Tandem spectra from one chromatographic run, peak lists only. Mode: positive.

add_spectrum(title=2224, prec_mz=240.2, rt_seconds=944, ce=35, moz=[195.1, 196.2, 223.0, 224.1], ab=[100, 7, 33, 3])

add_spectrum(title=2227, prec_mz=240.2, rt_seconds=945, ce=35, moz=[195.1, 196.2, 223.0, 223.9], ab=[100, 7, 36, 3])

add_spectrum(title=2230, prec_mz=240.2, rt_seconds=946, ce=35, moz=[195.1, 196.1, 223.0, 224.1], ab=[100, 7, 39, 4])

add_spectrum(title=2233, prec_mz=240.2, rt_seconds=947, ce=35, moz=[177.1, 195.1, 196.1, 223.0, 224.0], ab=[2, 100, 7, 44, 3])

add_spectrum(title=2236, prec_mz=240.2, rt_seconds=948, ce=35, moz=[177.0, 195.1, 196.2, 223.0, 224.0], ab=[2, 100, 8, 44, 3])

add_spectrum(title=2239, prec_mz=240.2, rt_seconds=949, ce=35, moz=[195.1, 196.1, 223.0, 224.1], ab=[100, 8, 45, 3])

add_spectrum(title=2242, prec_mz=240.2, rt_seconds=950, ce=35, moz=[195.2, 196.1, 223.0, 224.0], ab=[100, 6, 41, 4])

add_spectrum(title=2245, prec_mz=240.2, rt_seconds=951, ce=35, moz=[195.1, 196.2, 223.0, 224.0], ab=[100, 8, 39, 4])

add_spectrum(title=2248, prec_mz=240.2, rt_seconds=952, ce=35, moz=[195.1, 196.1, 223.0, 224.1], ab=[100, 9, 37, 3])

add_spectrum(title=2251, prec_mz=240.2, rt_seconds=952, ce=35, moz=[195.1, 196.2, 223.0, 224.0], ab=[100, 7, 38, 3])

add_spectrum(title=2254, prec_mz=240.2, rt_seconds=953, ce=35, moz=[195.1, 196.2, 223.0], ab=[100, 7, 33])

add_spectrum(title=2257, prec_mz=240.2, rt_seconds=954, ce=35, moz=[195.1, 196.2, 222.9, 223.9], ab=[100, 8, 29, 2])

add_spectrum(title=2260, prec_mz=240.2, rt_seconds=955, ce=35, moz=[195.0, 196.2, 222.9, 223.9], ab=[100, 7, 24, 2])

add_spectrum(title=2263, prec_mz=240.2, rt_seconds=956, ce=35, moz=[195.1, 196.2, 223.0, 224.0], ab=[100, 8, 22, 2])

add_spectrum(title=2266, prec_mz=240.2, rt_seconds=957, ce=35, moz=[195.1, 196.1, 223.0], ab=[100, 8, 19])

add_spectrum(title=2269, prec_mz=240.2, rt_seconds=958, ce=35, moz=[195.1, 196.1, 223.0], ab=[100, 7, 17])

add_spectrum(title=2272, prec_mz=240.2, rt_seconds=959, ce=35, moz=[195.1, 196.2, 223.0], ab=[100, 7, 13])

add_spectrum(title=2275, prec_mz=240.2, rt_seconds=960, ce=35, moz=[195.1, 196.2, 223.0], ab=[100, 7, 11])

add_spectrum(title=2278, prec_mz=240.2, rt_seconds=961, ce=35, moz=[195.1, 196.1, 223.0], ab=[100, 6, 8])

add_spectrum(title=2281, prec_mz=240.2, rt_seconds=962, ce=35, moz=[195.1, 196.1, 223.0], ab=[100, 8, 7])

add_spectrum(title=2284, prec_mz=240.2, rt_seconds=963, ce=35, moz=[195.1, 196.2, 223.0], ab=[100, 7, 6])

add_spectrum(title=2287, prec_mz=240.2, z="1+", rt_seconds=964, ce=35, moz=[195.1, 196.2, 223.0], ab=[100, 6, 5])

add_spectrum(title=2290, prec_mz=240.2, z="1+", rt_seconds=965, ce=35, moz=[195.1, 196.2, 223.0], ab=[100, 7, 4])

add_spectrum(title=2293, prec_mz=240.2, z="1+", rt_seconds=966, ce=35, moz=[195.1, 196.1, 223.1], ab=[100, 6, 5])

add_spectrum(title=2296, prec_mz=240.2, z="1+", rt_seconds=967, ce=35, moz=[195.1, 196.1, 223.0], ab=[100, 7, 6])

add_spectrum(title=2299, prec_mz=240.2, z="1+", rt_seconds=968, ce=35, moz=[195.1, 196.1, 223.0], ab=[100, 7, 8])

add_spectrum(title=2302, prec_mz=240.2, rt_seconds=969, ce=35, moz=[195.1, 196.2, 223.0], ab=[100, 7, 13])

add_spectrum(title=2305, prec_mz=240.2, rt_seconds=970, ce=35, moz=[195.1, 196.1, 223.0], ab=[100, 7, 19])

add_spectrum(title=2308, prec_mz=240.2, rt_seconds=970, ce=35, moz=[195.2, 196.1, 223.0], ab=[100, 8, 28])

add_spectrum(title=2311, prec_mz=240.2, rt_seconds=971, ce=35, moz=[195.1, 196.2, 223.0, 224.1], ab=[100, 8, 39, 2])

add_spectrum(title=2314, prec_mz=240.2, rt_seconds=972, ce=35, moz=[177.0, 195.1, 196.1, 223.0, 224.0], ab=[2, 100, 7, 41, 3])

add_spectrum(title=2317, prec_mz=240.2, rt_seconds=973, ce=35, moz=[177.0, 195.1, 196.1, 223.0, 224.0], ab=[2, 100, 7, 48, 4])

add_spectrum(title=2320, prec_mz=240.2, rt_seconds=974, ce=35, moz=[177.0, 195.1, 196.1, 222.9, 224.0], ab=[3, 100, 6, 53, 5])

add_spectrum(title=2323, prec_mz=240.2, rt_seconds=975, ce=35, moz=[177.0, 195.1, 196.2, 223.0, 224.0], ab=[2, 100, 7, 54, 4])

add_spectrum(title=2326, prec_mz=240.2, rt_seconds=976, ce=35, moz=[177.1, 195.1, 196.2, 222.9, 224.0], ab=[2, 100, 9, 54, 4])

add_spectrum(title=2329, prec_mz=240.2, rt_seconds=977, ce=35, moz=[177.1, 195.1, 196.2, 223.0, 224.1], ab=[2, 100, 8, 52, 5])

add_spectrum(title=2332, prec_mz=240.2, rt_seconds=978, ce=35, moz=[195.1, 196.1, 223.0, 224.1], ab=[100, 7, 48, 4])

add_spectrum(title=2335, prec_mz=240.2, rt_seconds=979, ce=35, moz=[177.0, 195.1, 196.2, 223.0, 224.1], ab=[2, 100, 7, 46, 3])

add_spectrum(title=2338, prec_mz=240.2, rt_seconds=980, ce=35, moz=[177.1, 195.1, 196.2, 223.0, 224.1], ab=[2, 100, 7, 47, 4])

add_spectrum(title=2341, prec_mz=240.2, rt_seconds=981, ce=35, moz=[195.1, 196.2, 223.0, 224.1], ab=[100, 7, 40, 4])

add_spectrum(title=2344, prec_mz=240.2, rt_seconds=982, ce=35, moz=[195.1, 196.1, 223.0, 224.1], ab=[100, 7, 39, 4])

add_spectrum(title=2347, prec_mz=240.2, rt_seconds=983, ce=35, moz=[195.1, 196.2, 223.0, 224.1], ab=[100, 7, 37, 3])

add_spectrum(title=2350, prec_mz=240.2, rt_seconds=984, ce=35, moz=[195.1, 196.2, 223.0, 224.1], ab=[100, 7, 37, 3])

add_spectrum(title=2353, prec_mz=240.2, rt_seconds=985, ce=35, moz=[133.1, 177.0, 195.1, 196.1, 222.9, 224.0], ab=[2, 3, 100, 6, 35, 3])

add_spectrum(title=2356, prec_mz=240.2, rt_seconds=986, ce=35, moz=[133.2, 177.0, 195.1, 196.2, 222.9, 224.0], ab=[4, 3, 100, 6, 34, 3])

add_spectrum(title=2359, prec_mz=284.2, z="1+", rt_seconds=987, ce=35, moz=[239.2, 240.1], ab=[100, 7])

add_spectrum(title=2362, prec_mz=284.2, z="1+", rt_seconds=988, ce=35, moz=[239.1, 240.2], ab=[100, 9])

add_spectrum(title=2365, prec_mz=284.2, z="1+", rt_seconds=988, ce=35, moz=[239.2, 240.1], ab=[100, 9])

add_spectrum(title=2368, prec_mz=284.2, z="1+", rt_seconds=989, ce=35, moz=[239.1, 240.2], ab=[100, 8])

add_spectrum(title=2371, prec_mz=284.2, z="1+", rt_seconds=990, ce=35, moz=[239.1, 240.1], ab=[100, 9])

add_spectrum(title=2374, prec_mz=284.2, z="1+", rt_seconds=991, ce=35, moz=[239.1, 240.2], ab=[100, 8])

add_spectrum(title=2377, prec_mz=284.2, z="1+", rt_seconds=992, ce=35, moz=[239.1, 240.2], ab=[100, 9])

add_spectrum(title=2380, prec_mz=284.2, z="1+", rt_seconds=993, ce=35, moz=[239.1, 240.2], ab=[100, 9])

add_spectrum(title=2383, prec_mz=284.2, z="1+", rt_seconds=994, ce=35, moz=[239.1, 240.2], ab=[100, 8])

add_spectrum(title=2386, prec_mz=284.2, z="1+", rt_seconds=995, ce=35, moz=[239.1, 240.1], ab=[100, 9])

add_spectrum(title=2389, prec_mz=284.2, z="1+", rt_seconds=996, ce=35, moz=[239.1, 240.2], ab=[100, 7])

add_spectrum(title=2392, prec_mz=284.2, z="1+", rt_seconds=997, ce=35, moz=[239.1, 240.2], ab=[100, 8])

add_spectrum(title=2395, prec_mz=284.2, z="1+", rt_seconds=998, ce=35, moz=[239.1, 240.1], ab=[100, 10])

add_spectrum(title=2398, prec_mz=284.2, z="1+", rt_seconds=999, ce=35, moz=[239.2, 240.2], ab=[100, 10])

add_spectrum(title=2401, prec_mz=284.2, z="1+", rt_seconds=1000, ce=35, moz=[239.1, 240.1], ab=[100, 9])

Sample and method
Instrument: LTQ-FT (Thermo Fisher Scientific)
This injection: a blank or control run
Project: Lotus japonicus flower metabolite analysis
